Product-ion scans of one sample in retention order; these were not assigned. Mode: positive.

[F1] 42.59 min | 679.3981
m/z              Intensity (%)
=================================
155.0304         5
172.1677         5
247.1816         4
295.0295         5
320.3264         8
336.2597         7
339.3545         7
340.0121         8
419.3440         12
489.0889         17
510.0429         6
519.6643         11
545.1743         8
550.6067         9
557.1844         7
567.4458         7
593.8883         10
595.9516         8
609.2969         20
616.5366         6
619.3527         9
621.2993         100
634.5179         10
635.6016         10
636.6896         21
647.1013         10
661.6830         30
662.6309         30

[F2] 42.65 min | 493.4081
m/z              Intensity (%)
=================================
123.1217         2
142.1450         3
171.2216         2
203.0841         3
253.2395         2
255.2138         3
277.1590         2
285.1081         3
343.1780         3
377.1681         3
385.2066         4
398.1117         4
408.5039         8
419.3973         5
421.4630         2
433.2095         5
435.2766         2
437.3387         3
447.0500         10
448.3680         100
449.3997         3
457.4370         4
475.3692         33
476.4256         3

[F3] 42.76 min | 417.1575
m/z              Intensity (%)
=================================
147.1055         4
159.1059         5
164.9376         3
187.0201         4
189.1508         3
192.9276         4
204.9975         2
211.0178         3
215.0642         22
221.0349         2
222.9715         16
229.0439         18
271.2532         5
279.0591         70
304.9724         28
335.1431         41
353.0447         2
361.0830         100
399.3716         3
417.1532         92

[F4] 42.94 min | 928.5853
m/z              Intensity (%)
=================================
91.0541          3
95.0854          3
109.1010         2
119.0854         2
131.0853         2
268.9789         3
286.9896         100
287.9927         15
305.0002         4
313.2730         5
623.5018         30

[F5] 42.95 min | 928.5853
m/z              Intensity (%)
=================================
286.9045         43
287.9085         5
623.5153         100
624.2839         2
663.5514         3
664.5003         5
883.4620         5

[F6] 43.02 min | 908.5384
m/z              Intensity (%)
=================================
282.9457         4
284.0300         2
645.5556         2
646.5238         14
647.5272         13
648.5308         24
723.5823         100
810.6576         3

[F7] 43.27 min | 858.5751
m/z              Intensity (%)
=================================
207.9721         8
575.5760         2
651.6028         12
671.7504         2
673.6704         100
674.6298         2
691.7994         3
708.5450         2
760.4755         14
761.4685         3
771.6028         37
773.2413         2
815.6963         5
840.0013         5
840.7639         7

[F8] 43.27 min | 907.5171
m/z              Intensity (%)
=================================
203.0520         3
265.0082         5
283.0183         100
284.0217         29
285.0225         19
623.5023         2
624.5048         4
625.5084         14
645.4824         3
646.4874         5
647.4899         17
665.5025         2

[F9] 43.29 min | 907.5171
m/z              Intensity (%)
=================================
283.0260         20
284.0072         7
284.9189         4
624.6714         7
625.6162         8
645.5071         26
646.5126         50
647.4883         100
665.5524         3
722.4255         3
889.6096         2

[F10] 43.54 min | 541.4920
m/z              Intensity (%)
=================================
201.0620         17
202.0788         16
235.0708         22
282.0106         7
284.1943         9
295.2229         8
341.2945         15
356.3299         8
357.1068         7
369.0499         18
393.3174         9
396.1895         8
443.9694         7
456.0159         11
463.3361         7
470.8890         10
482.6691         11
483.3373         18
485.3312         6
495.5531         21
496.4044         56
498.4609         11
499.3275         8
505.6874         13
508.3020         10
509.0943         9
523.6364         78
524.5634         100

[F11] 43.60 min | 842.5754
m/z              Intensity (%)
=================================
120.9665         3
124.9371         3
125.0002         2
184.0729         100
218.0184         28
219.0229         5
220.0244         3
475.0620         2
509.2041         8
510.2052         11
513.2303         6
514.2407         7
623.4860         2

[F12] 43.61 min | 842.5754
m/z              Intensity (%)
=================================
183.9733         3
218.0779         3
339.1929         3
341.2453         3
463.3716         5
464.3151         3
485.2440         7
486.2792         9
510.2428         5
513.2839         4
524.4331         3
531.1986         2
568.4998         2
622.4331         32
648.4974         3
655.5797         2
657.4565         3
662.5488         22
671.6299         3
687.6152         5
755.6908         3
783.6793         11
784.4478         3
799.3685         4
806.6620         3
824.5522         34
825.5475         6
842.5648         100

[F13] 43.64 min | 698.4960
m/z              Intensity (%)
=================================
145.1163         26
157.0889         21
164.9955         18
169.0908         21
171.1465         15
189.1109         15
193.0352         25
211.0434         18
213.0681         18
235.0454         16
259.1458         17
265.1241         23
309.1400         22
333.0365         17
339.3057         16
353.2633         17
367.0549         20
371.4000         18
383.3622         18
386.2469         21
387.3069         46
389.2523         41
389.9555         19
452.2864         21
458.2936         17
639.3489         39
654.4030         100
655.3027         17

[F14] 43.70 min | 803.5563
m/z              Intensity (%)
=================================
184.0415         3
203.0966         5
204.1495         5
219.0946         70
220.1089         56
221.1276         14
561.3353         4
562.3273         3
618.4890         5
662.5896         4
729.7089         4
730.4980         13
760.5786         4
785.2158         10
786.3912         100

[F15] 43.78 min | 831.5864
m/z              Intensity (%)
=================================
110.0210         5
120.9659         24
164.0077         3
184.0724         3
207.9975         100
209.0014         7
219.1736         22
220.1774         14
221.1798         2
283.0170         3
624.5057         16
645.4803         2
646.4872         29
664.4945         3
672.5008         9
690.5045         3
744.4606         2

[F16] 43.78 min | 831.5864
m/z              Intensity (%)
=================================
207.9321         12
402.3534         4
403.2307         2
549.5728         2
624.5406         22
646.3699         100
647.4794         2
733.5958         10
743.6820         4
744.5223         36
745.3710         3
813.5673         28

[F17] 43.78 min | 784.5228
m/z              Intensity (%)
=================================
95.9600          5
115.8796         5
122.0478         5
163.1123         11
173.8331         5
175.1376         5
178.2158         5
184.0731         100
203.1431         26
204.1470         12
219.1739         80
220.1768         26
260.1642         9
277.9558         5
340.3988         5
346.1740         10
347.1781         9
357.7283         4
369.1293         5
436.3316         7
437.3346         11
469.0662         6
482.0471         6
547.4744         4
609.4789         5
637.5479         6
686.4280         49

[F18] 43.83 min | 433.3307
m/z              Intensity (%)
=================================
98.9841          100
149.0231         7
170.0960         17
206.0717         2
207.0753         4
208.0695         57
208.9526         18
209.0767         2
210.9497         23
212.9469         3
226.2529         5
292.2992         14
320.9182         4
349.2483         6
350.2413         100
416.2885         98

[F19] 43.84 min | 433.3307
m/z              Intensity (%)
=================================
149.0009         5
170.1250         22
207.1932         7
208.0688         28
209.0123         4
223.0478         7
289.2975         13
327.3593         21
348.3487         8
350.2375         100
377.1375         8
416.3469         73

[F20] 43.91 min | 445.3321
m/z              Intensity (%)
=================================
170.1387         18
206.0300         18
279.2592         3
360.2057         3
362.3183         74
363.3839         3
428.4004         100
429.2470         5

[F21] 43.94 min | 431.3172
m/z              Intensity (%)
=================================
170.1098         9
191.1528         3
204.0271         2
206.0577         45
207.0787         4
226.1830         4
336.3539         3
343.1120         4
348.2805         56
397.1911         4
413.4082         3
414.3247         100
415.8010         2

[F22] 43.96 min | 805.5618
m/z              Intensity (%)
=================================
152.0061         30
184.0732         5
219.1737         23
241.1557         25
370.1724         100
588.3392         61

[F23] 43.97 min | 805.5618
m/z              Intensity (%)
=================================
241.1021         7
370.1417         53
588.3164         100
589.0671         2
787.5714         3

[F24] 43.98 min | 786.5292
m/z              Intensity (%)
=================================
184.0581         100
308.0847         12
311.2529         14
317.2279         4
332.3351         4
387.2522         13
394.2493         5
402.0600         8
415.2978         8
429.3068         10
437.2666         34
446.2658         18
462.0437         5
501.3520         8
508.1805         17
526.4154         17
552.3574         4
624.2704         12
645.8149         11
646.4700         6
649.6691         27
688.4003         7
716.3879         11
728.0599         6
730.5909         6
758.6587         9
769.3727         7

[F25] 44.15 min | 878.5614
m/z              Intensity (%)
=================================
183.9286         9
206.9812         11
227.0266         8
300.3282         17
311.1833         7
389.3609         7
516.5191         7
550.1467         15
573.6031         7
575.3455         8
580.3223         20
599.4728         10
623.5579         7
671.5233         8
693.5272         27
696.4587         9
724.4534         10
780.5659         23
786.7355         8
791.4199         68
792.5170         7
802.7990         7
818.6479         8
820.3468         15
833.5686         15
835.4883         15
860.6005         46
861.4598         100

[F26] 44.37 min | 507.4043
m/z              Intensity (%)
=================================
107.1168         26
129.1176         17
305.2949         12
381.4502         100
465.5145         90
488.3413         36
489.7939         23

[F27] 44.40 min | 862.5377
m/z              Intensity (%)
=================================
352.0010         15
441.2126         27
468.2661         20
535.5214         7
548.2913         9
582.6079         17
600.5173         58
601.6221         100
602.4905         83
604.3214         42
620.7829         32
649.3781         30
663.3756         5
675.6030         47
677.5745         54
722.4647         18
764.5074         69
806.2422         24
844.2991         21

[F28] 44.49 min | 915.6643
m/z              Intensity (%)
=================================
313.0884         3
314.6947         2
361.1275         7
469.2832         100
575.3218         3
583.2334         3
599.6343         2
603.2755         3
611.2783         27
624.2025         3
652.4479         2
655.4472         5
669.5636         2
672.3779         3
673.5105         8
697.7325         2
730.4075         8
749.0575         3
774.6427         5
800.3643         2
817.6449         5
853.7954         3
855.6693         4
859.6445         3
896.8961         5
897.7067         12
915.6642         10

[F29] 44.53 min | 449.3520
m/z              Intensity (%)
=================================
99.1010          20
100.0471         4
140.0618         2
141.1149         100
142.0718         55
143.0783         15
148.9776         4
209.2195         3
237.2128         3
249.3062         3
275.1964         5
287.9677         4
289.3351         52
290.2049         90
291.2238         87
303.2312         3
305.2636         4
308.2659         22
309.1796         68
313.2990         15
377.3745         12
389.1522         2
393.0582         5
407.4326         4
413.4308         5
427.9357         8
431.4093         11
432.3052         7

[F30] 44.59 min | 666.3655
m/z              Intensity (%)
=================================
215.1427         3
223.0514         4
271.2051         7
279.1139         9
335.1762         11
433.1531         6
453.1220         9
509.1845         41
565.2465         12
621.3094         100

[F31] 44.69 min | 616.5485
m/z              Intensity (%)
=================================
244.0849         2
264.2286         53
304.2742         4
325.3813         5
352.3098         5
368.4369         6
369.2579         2
370.4450         2
446.4408         4
450.0697         3
466.3471         3
476.2717         10
481.4998         7
543.6165         3
553.5206         100
566.8697         3
571.5820         42
598.5519         9
599.2949         6

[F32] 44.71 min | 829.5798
m/z              Intensity (%)
=================================
93.8629          5
167.2185         4
184.0728         100
185.0772         12
185.8589         4
199.1933         4
211.8102         4
219.1738         95
223.8483         4
262.8016         5
390.7017         5
652.5887         4
656.0113         5
699.4638         5
724.4277         4

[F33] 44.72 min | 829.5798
m/z              Intensity (%)
=================================
184.1026         15
219.1301         100
261.1102         2
353.2170         3
378.2175         4
448.1229         6
452.4179         5
484.4258         6
500.2414         5
573.4371         7
611.3246         6
626.6498         7
644.4536         2
646.5277         4
649.3376         5
677.3699         3
687.6724         2
731.7205         3
732.8306         4
742.4899         3
770.6052         12
799.5933         2
811.7393         17
813.3832         11

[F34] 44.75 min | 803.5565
m/z              Intensity (%)
=================================
184.0416         21
219.1626         10
220.1131         9
221.1711         6
247.1709         4
258.1575         5
265.3015         12
307.3007         3
339.4073         6
367.3818         3
504.3144         9
519.2908         7
522.4463         6
547.5364         6
565.2928         8
582.5439         6
618.7863         10
625.8384         7
649.6160         100
650.2363         5
662.5796         4
705.4791         10
706.6951         3
730.2903         20
746.9044         4
760.7061         12
785.6394         44
786.5067         67

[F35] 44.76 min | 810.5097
m/z              Intensity (%)
=================================
184.1148         4
411.1606         3
448.3464         2
514.3007         2
528.2900         4
624.7120         7
625.6816         33
669.5275         100
712.5222         64
792.7833         5
793.8138         2

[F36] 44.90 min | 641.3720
m/z              Intensity (%)
=================================
175.1088         15
183.0269         5
186.9785         5
203.0126         15
255.1279         8
265.1434         9
269.2267         4
283.3082         28
301.1379         5
339.4063         10
341.3497         100
345.3296         13
357.3484         6
359.1950         6
365.4290         10
383.4483         26
395.3802         24
401.3785         5
450.5085         5
466.3648         6
567.5406         4
575.5043         6
580.6308         11
585.5177         4
595.5843         4
598.6152         15
623.5850         12
641.3753         95

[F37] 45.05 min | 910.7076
m/z              Intensity (%)
=================================
282.9589         18
284.0004         10
285.0825         9
502.1754         3
626.7935         3
627.6102         3
628.6700         4
646.4647         3
647.8119         5
648.6234         31
649.6924         33
650.6038         100
652.6967         3
666.3892         5
709.5972         2
723.5330         3
724.5280         3
725.6744         54
755.3411         3
792.3224         3
807.3030         3
823.7142         4
832.7831         3
850.5916         3
851.3755         3
892.8213         9
893.6079         4
910.6990         3

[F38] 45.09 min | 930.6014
m/z              Intensity (%)
=================================
286.9526         34
287.9767         7
625.5126         100
626.4072         3
666.5580         3
768.5178         2
843.5402         9
885.0129         2
912.6130         4

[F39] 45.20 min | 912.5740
m/z              Intensity (%)
=================================
294.1592         7
578.4052         4
579.2177         6
584.1896         4
630.3733         5
649.6110         100
650.4532         9
651.6333         5
652.5953         16
658.7035         5
662.3060         4
666.5347         8
674.4779         5
726.7051         17
727.6727         35
729.4598         4
752.7964         5
755.6371         4
776.6630         4
790.4991         6
826.6433         6
837.9830         5
850.9109         7
854.5516         8
880.5940         7
894.4387         30
895.4895         54
903.0977         11

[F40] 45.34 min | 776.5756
m/z              Intensity (%)
=================================
180.9732         4
184.0555         100
184.8595         2
266.1735         4
410.3507         7
496.7368         3
522.4383         11
635.3229         4
636.4566         3
690.0221         2
717.9308         4
758.5613         97

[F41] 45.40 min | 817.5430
m/z              Intensity (%)
=================================
185.1132         2
219.1879         74
313.3055         4
460.5640         2
520.3064         3
576.2336         22
598.4254         2
600.7651         6
632.2977         9
645.5791         3
676.6978         4
688.3595         36
744.4608         100
745.1471         3
754.7172         3

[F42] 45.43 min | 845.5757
m/z              Intensity (%)
=================================
392.2856         25
419.2200         46
624.7140         100
650.8194         14
709.1826         9
827.4222         16

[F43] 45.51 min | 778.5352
m/z              Intensity (%)
=================================
183.9685         100
341.3788         7
358.0311         5
538.2903         5
539.9923         9
546.5303         4
580.4661         3
681.2017         16
700.3527         11
701.7385         4
746.5209         11
760.5295         5
761.7150         3
778.5441         27

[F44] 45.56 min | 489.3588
m/z              Intensity (%)
=================================
170.0816         3
206.0659         4
208.0839         10
350.3435         40
388.3217         7
406.3068         28
436.4296         3
471.3695         63
472.3815         100
473.4113         6

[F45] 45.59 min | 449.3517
m/z              Intensity (%)
=================================
100.1282         8
141.1203         56
142.0581         52
143.0647         6
150.0303         5
269.2890         3
273.2897         2
289.0380         35
290.2155         100
291.2204         89
308.2435         12
309.2167         15
393.1981         4
395.4814         2
432.4551         3

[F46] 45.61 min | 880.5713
m/z              Intensity (%)
=================================
184.0146         100
184.9598         28
185.9505         12
551.3026         3
568.4147         2
695.5845         11
782.5531         5
862.6149         4
880.5616         2

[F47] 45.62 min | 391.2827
m/z              Intensity (%)
=================================
113.1506         47
126.0229         2
131.0785         4
148.9966         100
163.0702         5
167.0264         11
169.8534         3
189.1384         3
251.2870         4
261.1263         11
279.1392         98
318.1110         2
347.1166         3
355.2749         5
359.2650         2
363.3607         7

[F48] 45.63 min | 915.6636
m/z              Intensity (%)
=================================
266.1122         2
469.4450         100
526.9537         2
651.6426         3
760.5342         5
771.4917         4
818.7219         2
857.6317         3
897.5579         6

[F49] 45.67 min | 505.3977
m/z              Intensity (%)
=================================
132.9789         6
165.1497         9
235.0767         5
253.1010         5
280.1659         5
283.1516         13
353.2751         11
375.1756         15
389.3507         14
417.3367         3
428.1636         10
442.2375         10
447.5413         4
459.1093         15
460.3730         100
474.8934         16
487.4816         67
488.4128         5

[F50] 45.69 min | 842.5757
m/z              Intensity (%)
=================================
367.2902         10
547.4912         17
671.6427         43
716.8600         16
718.6588         100
780.1121         5
824.9696         7

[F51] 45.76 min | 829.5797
m/z              Intensity (%)
=================================
98.9262          5
118.9964         6
121.8481         5
160.0499         7
178.9722         14
184.0727         76
211.2673         6
212.0254         5
218.2023         6
219.1735         100
253.0073         5
372.1842         5
447.0003         6
447.3478         6
484.0746         5
673.5163         7
712.0424         5

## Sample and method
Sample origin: Mus musculus
MS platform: LTQ Orbitrap Velos
Method: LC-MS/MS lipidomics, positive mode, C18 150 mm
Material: brain cortex
Strain: C57BL/6J
Time: 1 days
Extract: MPLEx chloroform/methanol, lipid phase
Treatment: mock (PBS)
Study: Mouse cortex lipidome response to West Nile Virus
